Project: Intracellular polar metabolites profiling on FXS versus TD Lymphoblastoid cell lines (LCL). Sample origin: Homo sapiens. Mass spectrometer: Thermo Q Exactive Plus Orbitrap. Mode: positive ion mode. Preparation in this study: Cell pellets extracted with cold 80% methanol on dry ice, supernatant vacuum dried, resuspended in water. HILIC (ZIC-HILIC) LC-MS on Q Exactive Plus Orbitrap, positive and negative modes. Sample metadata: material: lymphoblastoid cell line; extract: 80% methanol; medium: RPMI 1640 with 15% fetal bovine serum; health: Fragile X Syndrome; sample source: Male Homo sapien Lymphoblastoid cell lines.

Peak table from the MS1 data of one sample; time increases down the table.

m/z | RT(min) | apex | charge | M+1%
107.086 | 4.56 | 3.8e4 | - | -
104.141 | 4.56 | 3.4e4 | - | -
103.076 | 4.58 | 1.6e5 | - | -
290.165 | 4.58 | 7.7e4 | - | -
155.093 | 4.58 | 7.1e4 | - | -
167.118 | 4.58 | 6.1e4 | - | -
138.066 | 4.58 | 6.0e4 | - | -
174.149 | 4.58 | 6.0e4 | - | -
91.030 | 4.58 | 5.7e4 | - | -
394.352 | 4.58 | 4.9e4 | - | -
187.144 | 4.58 | 4.7e4 | - | -
105.954 | 4.58 | 4.4e4 | - | -
180.077 | 4.58 | 4.1e4 | - | -
584.472 | 4.58 | 3.6e4 | - | -
735.572 | 4.58 | 3.3e4 | - | -
115.087 | 4.60 | 1.7e5 | - | -
152.022 | 4.60 | 1.2e5 | - | -
157.134 | 4.60 | 6.4e4 | - | -
229.170 | 4.60 | 5.3e4 | - | -
116.118 | 4.60 | 4.9e4 | - | -
140.107 | 4.60 | 4.8e4 | - | -
258.170 | 4.63 | 1.3e5 | - | -
164.143 | 4.63 | 6.3e4 | - | -
177.074 | 4.63 | 4.2e4 | - | -
195.138 | 4.63 | 4.1e4 | - | -
114.062 | 4.65 | 2.0e5 | - | -
496.420 | 4.65 | 5.4e4 | - | -
148.076 | 4.65 | 5.4e4 | - | -
114.105 | 4.65 | 4.7e4 | - | -
219.170 | 4.65 | 4.3e4 | - | -
345.104 | 4.67 | 3.3e5 | 1 | 32
171.076 | 4.67 | 2.3e5 | - | -
114.071 | 4.67 | 2.0e5 | - | -
165.076 | 4.67 | 1.3e5 | - | -
104.111 | 4.67 | 1.3e5 | - | -
344.078 | 4.67 | 8.5e4 | - | -
100.040 | 4.67 | 7.5e4 | - | -
276.126 | 4.67 | 7.4e4 | - | -
192.102 | 4.67 | 6.1e4 | - | -
190.159 | 4.67 | 6.1e4 | - | -
151.131 | 4.67 | 5.6e4 | - | -
206.154 | 4.67 | 4.8e4 | - | -
168.066 | 4.67 | 4.5e4 | - | -
147.055 | 4.67 | 4.3e4 | - | -
198.149 | 4.67 | 4.0e4 | - | -
236.164 | 4.67 | 3.5e4 | - | -
325.153 | 4.70 | 1.5e5 | - | -
751.087 | 4.70 | 1.1e5 | 1 | 53
345.121 | 4.70 | 1.1e5 | - | -
138.128 | 4.70 | 7.0e4 | - | -
185.128 | 4.70 | 5.9e4 | - | -
228.123 | 4.70 | 5.2e4 | - | -
133.076 | 4.70 | 5.1e4 | - | -
253.180 | 4.70 | 4.8e4 | - | -
614.483 | 4.70 | 4.8e4 | - | -
222.149 | 4.70 | 4.3e4 | - | -
137.107 | 4.70 | 3.1e4 | - | -
215.139 | 4.72 | 2.1e5 | - | -
367.068 | 4.72 | 1.6e5 | 1 | 38
127.050 | 4.72 | 5.1e4 | - | -
732.551 | 4.72 | 3.7e4 | - | -
326.145 | 4.72 | 3.2e4 | - | -
144.081 | 4.75 | 6.1e4 | - | -
341.993 | 4.75 | 4.8e4 | - | -
96.081 | 4.75 | 3.5e4 | - | -
300.088 | 4.77 | 1.5e5 | 1 | 32
182.102 | 4.77 | 9.9e4 | - | -
753.086 | 4.77 | 6.6e4 | - | -
452.394 | 4.77 | 5.4e4 | - | -
298.114 | 4.77 | 5.0e4 | - | -
240.142 | 4.77 | 4.9e4 | - | -
160.116 | 4.77 | 4.3e4 | - | -
86.522 | 4.77 | 4.2e4 | - | -
190.086 | 4.77 | 4.1e4 | - | -
424.362 | 4.77 | 4.1e4 | - | -
261.121 | 4.77 | 3.4e4 | - | -
158.117 | 4.79 | 2.7e5 | - | -
86.271 | 4.79 | 1.8e5 | - | -
103.055 | 4.79 | 1.3e5 | - | -
201.164 | 4.79 | 5.1e4 | - | -
389.051 | 4.79 | 4.1e4 | - | -
154.086 | 4.79 | 4.0e4 | - | -
196.126 | 4.79 | 3.1e4 | - | -
78.956 | 4.79 | 2.5e4 | - | -
241.154 | 4.82 | 2.4e5 | 1 | 21
156.065 | 4.82 | 2.0e5 | - | -
210.050 | 4.82 | 1.1e5 | - | -
345.045 | 4.82 | 1.0e5 | - | -
174.076 | 4.82 | 8.2e4 | - | -
345.026 | 4.82 | 7.5e4 | - | -
149.060 | 4.82 | 7.1e4 | - | -
169.122 | 4.82 | 6.1e4 | - | -
206.067 | 4.82 | 4.9e4 | - | -
250.043 | 4.82 | 4.7e4 | - | -
219.134 | 4.82 | 4.0e4 | - | -
103.087 | 4.82 | 4.0e4 | - | -
167.093 | 4.82 | 3.4e4 | - | -
151.087 | 4.82 | 2.9e4 | - | -
123.081 | 4.82 | 2.6e4 | - | -
255.097 | 4.84 | 9.3e4 | - | -
145.097 | 4.84 | 4.2e4 | - | -
159.157 | 4.84 | 3.6e4 | - | -
194.154 | 4.84 | 3.4e4 | - | -
370.367 | 4.84 | 2.6e4 | - | -
132.066 | 4.87 | 1.2e5 | - | -
144.065 | 4.87 | 8.0e4 | - | -
267.180 | 4.87 | 4.7e4 | - | -
188.005 | 4.87 | 4.2e4 | - | -
188.128 | 4.87 | 2.9e4 | - | -
229.154 | 4.89 | 1.9e5 | - | -
87.056 | 4.89 | 4.1e4 | - | -
540.446 | 4.89 | 3.8e4 | - | -
394.352 | 4.89 | 3.6e4 | - | -
408.367 | 4.89 | 2.8e4 | - | -
188.092 | 4.91 | 6.0e4 | - | -
124.112 | 4.91 | 3.4e4 | - | -
214.253 | 4.91 | 3.1e4 | - | -
123.117 | 4.91 | 3.0e4 | - | -
208.064 | 4.94 | 5.6e4 | - | -
182.048 | 4.94 | 3.4e4 | - | -
72.045 | 4.94 | 3.4e4 | - | -
304.300 | 4.94 | 3.3e4 | - | -
189.073 | 4.96 | 3.1e5 | - | -
104.111 | 4.96 | 1.3e5 | - | -
139.098 | 4.96 | 6.8e4 | - | -
212.105 | 4.96 | 4.8e4 | - | -
122.060 | 4.96 | 4.4e4 | - | -
104.097 | 4.96 | 3.9e4 | - | -
203.062 | 4.96 | 2.7e4 | - | -
153.139 | 4.99 | 4.7e4 | - | -
116.118 | 4.99 | 4.2e4 | - | -
614.483 | 4.99 | 4.1e4 | - | -
116.144 | 4.99 | 3.7e4 | - | -
223.180 | 4.99 | 3.5e4 | - | -
294.154 | 4.99 | 3.4e4 | - | -
110.097 | 4.99 | 3.4e4 | - | -
331.209 | 4.99 | 3.3e4 | - | -
120.972 | 4.99 | 2.8e4 | - | -
114.055 | 5.01 | 2.3e5 | - | -
186.944 | 5.01 | 4.6e4 | - | -
182.085 | 5.01 | 4.0e4 | - | -
175.002 | 5.01 | 3.8e4 | - | -
286.958 | 5.01 | 3.3e4 | - | -
134.118 | 5.01 | 3.1e4 | - | -
234.918 | 5.01 | 2.9e4 | - | -
266.054 | 5.03 | 5.7e4 | - | -
94.046 | 5.03 | 4.9e4 | - | -
330.059 | 5.03 | 3.8e4 | - | -
204.086 | 5.03 | 3.0e4 | - | -
120.066 | 5.03 | 3.0e4 | - | -
182.117 | 5.03 | 2.8e4 | - | -
159.028 | 5.06 | 1.7e5 | - | -
107.086 | 5.06 | 2.8e4 | - | -
147.113 | 5.08 | 4.5e4 | - | -
212.033 | 5.08 | 4.2e4 | - | -
139.087 | 5.08 | 3.7e4 | - | -
206.040 | 5.08 | 3.3e4 | - | -
195.088 | 5.08 | 3.0e4 | - | -
135.117 | 5.08 | 2.5e4 | - | -
250.080 | 5.11 | 1.8e5 | - | -
186.076 | 5.11 | 4.3e4 | - | -
168.102 | 5.11 | 3.7e4 | - | -
284.294 | 5.11 | 3.4e4 | - | -
256.059 | 5.11 | 3.2e4 | - | -
96.081 | 5.11 | 2.7e4 | - | -
184.169 | 5.11 | 2.4e4 | - | -
129.102 | 5.13 | 2.2e5 | - | -
164.038 | 5.13 | 5.7e4 | - | -
168.946 | 5.13 | 5.0e4 | - | -
405.199 | 5.13 | 4.0e4 | - | -
224.128 | 5.13 | 3.6e4 | - | -
282.083 | 5.13 | 3.5e4 | - | -
140.071 | 5.13 | 3.4e4 | - | -
140.034 | 5.13 | 3.3e4 | - | -
183.080 | 5.15 | 2.5e5 | - | -
103.123 | 5.15 | 1.2e5 | - | -
205.062 | 5.15 | 5.7e4 | - | -
143.081 | 5.15 | 3.8e4 | - | -
160.901 | 5.15 | 3.5e4 | - | -
185.111 | 5.15 | 3.5e4 | - | -
157.061 | 5.15 | 3.5e4 | - | -
115.095 | 5.15 | 3.1e4 | - | -
202.144 | 5.15 | 2.4e4 | - | -
228.138 | 5.18 | 5.8e4 | - | -
275.103 | 5.18 | 4.4e4 | - | -
186.160 | 5.18 | 3.1e4 | - | -
203.102 | 5.20 | 1.2e5 | - | -
270.315 | 5.20 | 5.2e4 | - | -
290.165 | 5.20 | 5.2e4 | - | -
225.196 | 5.20 | 4.1e4 | - | -
178.035 | 5.20 | 4.0e4 | - | -
199.170 | 5.20 | 2.8e4 | - | -
143.154 | 5.20 | 2.4e4 | - | -
117.139 | 5.23 | 1.0e5 | - | -
132.096 | 5.23 | 7.5e4 | - | -
216.058 | 5.23 | 6.9e4 | - | -
262.165 | 5.23 | 6.5e4 | - | -
334.222 | 5.23 | 5.8e4 | - | -
201.123 | 5.23 | 5.2e4 | - | -
370.233 | 5.23 | 4.7e4 | - | -
